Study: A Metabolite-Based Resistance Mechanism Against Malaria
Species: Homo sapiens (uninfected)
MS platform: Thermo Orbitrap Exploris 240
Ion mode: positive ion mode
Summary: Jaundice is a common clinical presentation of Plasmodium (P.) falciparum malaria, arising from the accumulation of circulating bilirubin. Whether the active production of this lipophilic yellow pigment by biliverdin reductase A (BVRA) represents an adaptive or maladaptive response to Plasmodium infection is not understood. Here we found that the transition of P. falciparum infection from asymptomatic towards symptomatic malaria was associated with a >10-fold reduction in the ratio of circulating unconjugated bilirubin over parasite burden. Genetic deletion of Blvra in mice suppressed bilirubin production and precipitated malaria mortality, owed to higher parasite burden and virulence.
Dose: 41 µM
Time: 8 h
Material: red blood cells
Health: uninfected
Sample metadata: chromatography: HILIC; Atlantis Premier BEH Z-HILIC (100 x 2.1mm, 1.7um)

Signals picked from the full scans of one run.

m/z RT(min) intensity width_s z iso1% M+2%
800.260 16.37 3.0e5 9 - - -
837.386 16.37 2.2e5 17 - - -
757.751 16.37 2.1e5 18 - - -
795.737 16.37 2.0e5 9 - - -
845.551 16.37 1.3e5 6 3 121 -
796.737 16.39 5.7e5 14 - - -
759.251 16.39 5.3e5 19 - - -
839.108 16.39 4.2e5 8 - - -
798.999 16.39 4.1e5 5 - - -
756.399 16.39 3.7e5 17 - - -
805.688 16.39 3.3e5 17 - - -
723.335 16.39 3.3e5 12 - - -
839.831 16.39 3.1e5 32 - - -
858.115 16.39 2.7e5 11 - - -
890.117 16.39 2.7e5 13 - - -
888.469 16.39 2.5e5 13 - - -
758.050 16.39 2.3e5 14 - - -
800.419 16.39 2.2e5 12 - - -
850.057 16.39 2.1e5 20 - - -
895.466 16.39 2.1e5 10 - - -
887.818 16.39 1.9e5 14 - - -
714.725 16.39 1.9e5 8 - - -
838.968 16.39 1.6e5 6 - - -
721.431 16.40 5.4e5 22 - - -
850.224 16.40 5.0e5 6 - - -
889.704 16.40 4.7e5 16 - - -
799.996 16.40 4.1e5 45 - - -
797.842 16.40 3.9e5 52 - - -
843.276 16.40 3.7e5 5 - - -
802.207 16.40 3.6e5 11 - - -
723.383 16.40 3.6e5 18 - - -
843.163 16.40 3.4e5 5 - - -
893.936 16.40 3.2e5 16 - - -
846.663 16.40 3.1e5 12 3 112 -
796.526 16.40 3.0e5 29 - - -
796.685 16.40 2.8e5 6 - - -
754.249 16.40 1.7e5 7 - - -
98.974 16.40 1.6e5 25 - - -
305.303 16.40 1.0e5 8 - - -
805.582 16.42 4.5e5 8 - - -
800.155 16.42 4.3e5 16 - - -
894.349 16.42 3.7e5 14 - - -
799.891 16.42 3.7e5 11 - - -
844.163 16.42 3.6e5 10 - - -
841.944 16.42 3.4e5 32 - - -
893.820 16.42 3.3e5 21 1 75 -
798.683 16.42 3.0e5 8 - - -
721.526 16.42 2.6e5 18 - - -
756.950 16.42 2.2e5 16 - - -
793.209 16.42 2.0e5 7 - - -
795.891 16.42 1.7e5 7 - - -
98.961 16.42 1.5e5 13 - - -
88.585 16.42 1.3e5 6 - - -
838.887 16.43 4.9e5 18 3 76 -
893.877 16.43 4.2e5 25 - - -
756.651 16.43 3.6e5 7 - - -
839.332 16.43 2.4e5 20 - - -
795.156 16.43 1.7e5 8 - - -
838.776 16.45 5.5e5 6 2 52 -
885.465 16.45 3.9e5 12 - - -
890.175 16.45 3.8e5 9 - - -
794.683 16.45 3.6e5 14 - - -
799.786 16.45 3.1e5 9 - - -
888.410 16.45 2.3e5 16 - - -
837.053 16.45 2.3e5 7 - - -
849.995 16.45 2.1e5 7 - - -
889.175 16.45 1.6e5 9 - - -
857.468 16.47 4.1e5 63 - - -
839.498 16.47 3.5e5 7 - - -
795.472 16.47 3.0e5 26 - - -
755.000 16.47 2.6e5 9 - - -
792.418 16.47 2.1e5 17 - - -
845.661 16.47 2.1e5 12 - - -
843.387 16.48 4.8e5 60 - - -
793.999 16.48 4.6e5 6 - - -
840.109 16.48 4.4e5 6 - - -
793.946 16.48 4.0e5 5 - - -
802.312 16.48 3.6e5 14 - - -
887.997 16.48 3.4e5 17 - - -
758.501 16.48 3.2e5 4 - - -
894.290 16.48 3.1e5 23 - - -
762.197 16.48 3.1e5 7 - - -
759.700 16.48 3.1e5 39 - - -
802.419 16.48 3.0e5 31 - - -
795.314 16.48 2.9e5 8 - - -
887.525 16.48 2.7e5 8 - - -
847.107 16.48 2.5e5 6 - - -
755.199 16.48 2.5e5 9 - - -
723.526 16.48 2.4e5 7 - - -
794.316 16.48 2.2e5 5 - - -
885.742 16.48 2.0e5 6 - - -
88.580 16.48 1.8e5 67 - - -
893.056 16.50 5.4e5 6 - - -
796.421 16.50 4.7e5 18 - - -
794.630 16.50 3.9e5 8 - - -
757.701 16.50 3.1e5 10 2 109 -
850.170 16.50 2.9e5 9 - - -
894.466 16.50 2.6e5 8 - - -
779.335 16.50 2.5e5 6 - - -
887.585 16.50 2.2e5 20 - - -
